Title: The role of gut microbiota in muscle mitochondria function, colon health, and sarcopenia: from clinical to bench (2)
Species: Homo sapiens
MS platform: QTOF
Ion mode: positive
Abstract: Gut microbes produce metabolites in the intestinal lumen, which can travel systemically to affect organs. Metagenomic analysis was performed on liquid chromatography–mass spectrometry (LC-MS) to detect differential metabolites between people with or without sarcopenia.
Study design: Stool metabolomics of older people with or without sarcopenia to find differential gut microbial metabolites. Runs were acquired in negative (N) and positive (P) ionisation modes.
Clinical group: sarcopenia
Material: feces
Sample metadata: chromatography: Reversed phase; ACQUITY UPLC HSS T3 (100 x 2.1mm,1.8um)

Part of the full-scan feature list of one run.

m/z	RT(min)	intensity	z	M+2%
86.1	12.53	3.0e2	-	-
108.0	12.61	4.1e2	-	-
103.0	12.61	3.5e2	-	-
86.1	12.61	3.1e2	-	-
74.9	12.61	3.1e2	-	-
175.0	12.62	3.6e2	-	-
159.0	12.64	7.1e2	-	-
160.0	12.64	4.8e2	-	-
83.0	12.65	3.6e2	-	-
72.0	12.65	2.7e2	-	-
71.0	12.66	4.7e2	-	-
116.0	12.66	2.6e2	-	-
143.0	12.66	1.4e3	-	-
71.0	12.73	3.6e2	-	-
131.0	12.78	2.6e2	-	-
74.1	12.80	2.6e2	-	-
177.9	12.86	1.7e3	-	-
87.9	12.86	5.6e2	-	-
136.9	12.89	1.3e3	-	-
109.0	12.89	2.8e2	-	-
71.0	12.90	4.8e2	-	-
195.0	12.90	4.7e2	-	-
108.5	12.91	2.6e2	-	-
116.4	12.92	5.2e2	-	-
159.0	12.93	6.4e2	-	-
90.9	12.93	3.3e2	-	-
100.0	12.94	3.6e2	-	-
71.0	12.96	6.2e2	-	-
90.9	12.96	2.7e2	-	-
145.0	12.97	9.2e2	-	-
159.0	12.97	8.2e2	-	-
234.9	13.00	4.2e2	-	-
71.9	13.00	3.2e2	-	-
159.0	13.02	1.2e3	-	-
143.0	13.03	1.1e3	-	-
114.0	13.04	9.3e2	-	-
105.0	13.05	3.6e2	-	-
57.0	13.06	3.5e2	-	-
86.0	13.06	3.2e2	-	-
91.0	13.10	3.3e2	-	-
81.9	13.10	3.4e2	-	-
71.9	13.11	4.1e2	-	-
350.9	13.11	2.5e2	-	-
100.0	13.14	6.4e2	-	-
114.0	13.15	1.0e3	-	-
143.0	13.15	1.3e3	-	-
105.0	13.16	5.5e2	-	-
304.9	13.19	2.6e2	-	-
61.5	13.22	3.2e2	-	-
101.0	13.22	3.1e2	-	-
146.0	13.22	2.9e2	-	-
158.0	13.23	3.5e2	-	-
86.0	13.23	2.9e2	-	-
105.0	13.25	5.4e2	-	-
71.9	13.25	3.9e2	-	-
127.0	13.25	3.1e2	-	-
213.0	13.25	3.7e2	-	-
81.9	13.27	3.0e2	-	-
132.0	13.27	2.5e2	-	-
350.9	13.27	2.4e2	-	-
86.0	13.28	3.3e2	-	-
143.0	13.29	1.2e3	-	-
191.0	13.30	4.6e2	-	-
55.9	13.31	2.8e2	-	-
100.0	13.32	9.2e2	-	-
72.0	13.35	6.0e2	-	-
116.9	13.35	3.2e2	-	-
67.9	13.35	2.6e2	-	-
114.0	13.35	9.7e2	-	-
126.0	13.35	4.6e2	-	-
105.0	13.36	5.7e2	-	-
259.9	13.36	2.2e2	-	-
161.0	13.38	2.7e2	-	-
61.5	13.39	2.8e2	-	-
233.0	13.40	3.3e2	-	-
91.0	13.40	2.7e2	-	-
101.0	13.40	3.8e2	-	-
105.0	13.42	6.1e2	-	-
126.0	13.43	4.0e2	-	-
67.9	13.44	2.4e2	-	-
127.0	13.47	3.6e2	-	-
72.0	13.48	6.2e2	-	-
91.0	13.49	3.2e2	-	-
83.0	13.52	1.3e3	-	-
126.0	13.52	4.1e2	-	-
100.0	13.53	1.2e3	-	-
105.0	13.53	5.7e2	-	-
86.1	13.53	3.4e2	-	-
126.0	13.54	4.3e2	-	-
114.0	13.56	1.0e3	-	-
132.0	13.56	3.8e2	-	-
72.0	13.57	6.7e2	-	-
184.0	13.57	3.5e2	-	-
81.9	13.57	2.9e2	-	-
90.9	13.57	2.6e2	-	-
105.0	13.59	6.1e2	-	-
187.1	13.60	1.4e3	-	-
57.0	13.60	3.8e2	-	-
103.0	13.60	2.4e2	-	-
192.0	13.61	3.5e2	-	-
